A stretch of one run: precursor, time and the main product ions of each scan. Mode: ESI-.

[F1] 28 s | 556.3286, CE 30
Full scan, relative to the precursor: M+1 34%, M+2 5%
- Vs (above 50% of base peak): 556.3281
- W (below 4%): 139.0778,139.0916

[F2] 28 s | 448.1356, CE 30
- Vs (above 50% of base peak): 74.0230
- M (4-15%): 112.0728,386.3043,404.3155
- W (below 4%): 112.0827,402.2983

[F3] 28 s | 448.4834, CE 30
- Vs (above 50% of base peak): 74.0230
- M (4-15%): 112.0728,402.2965,404.3143
- W (below 4%): 112.0826,386.3037

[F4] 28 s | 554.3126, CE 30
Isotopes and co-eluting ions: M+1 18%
- Vs (above 50% of base peak): 554.3127
- W (below 4%): 138.5739

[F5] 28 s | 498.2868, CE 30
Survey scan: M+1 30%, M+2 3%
- Vs (above 50% of base peak): 498.2869
- W (below 4%): 124.5676,196.9507

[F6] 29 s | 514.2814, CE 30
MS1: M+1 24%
- Vs (above 50% of base peak): 514.2823
- M (4-15%): 122.9741
- W (below 4%): 196.9731,196.9958,496.2694

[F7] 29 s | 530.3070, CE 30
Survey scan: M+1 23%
- Vs (above 50% of base peak): 448.3042
- S (15-50%): 530.3041
- M (4-15%): 74.0230,470.2852
- W (below 4%): 196.9493,404.3138

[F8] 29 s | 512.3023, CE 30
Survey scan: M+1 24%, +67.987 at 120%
- Vs (above 50% of base peak): 512.3029
- W (below 4%): 107.0821,141.0635,203.7697,245.8789,366.8478,485.1453

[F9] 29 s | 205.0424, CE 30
- Vs (above 50% of base peak): 163.0317,205.0424

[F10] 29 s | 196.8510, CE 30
- Vs (above 50% of base peak): 80.1009,106.9613

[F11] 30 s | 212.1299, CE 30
- Vs (above 50% of base peak): 148.1113
- S (15-50%): 92.0488,136.0418,140.9996,146.0957,156.0107
- M (4-15%): 134.0265,196.9547

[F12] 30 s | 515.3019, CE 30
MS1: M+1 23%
- Vs (above 50% of base peak): 515.3018
- M (4-15%): 96.9583
- W (below 4%): 128.8331,203.1157

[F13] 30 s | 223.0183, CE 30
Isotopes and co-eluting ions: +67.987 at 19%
- Vs (above 50% of base peak): 141.0150
- M (4-15%): 208.0369

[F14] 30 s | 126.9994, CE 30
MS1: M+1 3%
- Vs (above 50% of base peak): 73.0031,73.4289,82.1512

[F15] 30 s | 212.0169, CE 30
- Vs (above 50% of base peak): 148.1114
- S (15-50%): 92.0488,136.0419,140.9997,146.0956,156.0106
- M (4-15%): 134.0262,212.0131

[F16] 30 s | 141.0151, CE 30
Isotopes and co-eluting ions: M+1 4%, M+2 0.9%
- Vs (above 50% of base peak): 74.4050,85.7980,95.5055,100.0859,118.5412

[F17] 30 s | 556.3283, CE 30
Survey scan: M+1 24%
- Vs (above 50% of base peak): 556.3290
- W (below 4%): 70.9030,81.4694,198.5848,236.6816,411.3637

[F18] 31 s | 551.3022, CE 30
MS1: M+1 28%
- Vs (above 50% of base peak): 551.3022
- W (below 4%): 137.8209,137.8342

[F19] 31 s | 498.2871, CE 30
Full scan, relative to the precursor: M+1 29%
- Vs (above 50% of base peak): 498.2871
- W (below 4%): 122.9738,197.7542,304.2066

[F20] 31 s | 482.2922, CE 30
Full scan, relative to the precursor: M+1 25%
- Vs (above 50% of base peak): 482.2919
- W (below 4%): 482.1291,482.1624,482.4606

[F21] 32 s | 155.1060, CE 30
- Vs (above 50% of base peak): 155.1059
- W (below 4%): 86.9477,92.0487

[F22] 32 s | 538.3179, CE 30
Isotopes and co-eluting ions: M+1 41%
- Vs (above 50% of base peak): 538.3183

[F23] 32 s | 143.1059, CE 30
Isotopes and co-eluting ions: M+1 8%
- Vs (above 50% of base peak): 143.1058
- M (4-15%): 77.9479,110.0292

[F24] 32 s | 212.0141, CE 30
- Vs (above 50% of base peak): 148.1114
- S (15-50%): 92.0488,136.0418,140.9997,146.0957,156.0108

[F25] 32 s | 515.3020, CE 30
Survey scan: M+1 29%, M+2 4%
- Vs (above 50% of base peak): 515.3019
- W (below 4%): 96.9582,433.3108

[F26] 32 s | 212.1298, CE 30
- Vs (above 50% of base peak): 148.1114
- S (15-50%): 92.0488,136.0419,140.9998,146.0957,156.0107
- M (4-15%): 134.0265

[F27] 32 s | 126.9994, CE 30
- Vs (above 50% of base peak): 89.4239,109.5314,110.4599

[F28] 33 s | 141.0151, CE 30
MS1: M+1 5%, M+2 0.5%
- Vs (above 50% of base peak): 78.7385,98.6425,111.8124,126.2402

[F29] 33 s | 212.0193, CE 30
- Vs (above 50% of base peak): 148.1113
- S (15-50%): 92.0488,136.0420,140.9997,146.0957,156.0106
- M (4-15%): 134.0264,197.0576

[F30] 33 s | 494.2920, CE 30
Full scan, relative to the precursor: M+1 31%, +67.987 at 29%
- Vs (above 50% of base peak): 494.2919
- W (below 4%): 198.3548

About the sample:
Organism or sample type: Homo sapiens
MS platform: Thermo Q Exactive Plus Orbitrap
This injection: material: jejunum lumen supernatant; time: time point 10; method: CSH, negative mode; factor: Time point 10
Dataset: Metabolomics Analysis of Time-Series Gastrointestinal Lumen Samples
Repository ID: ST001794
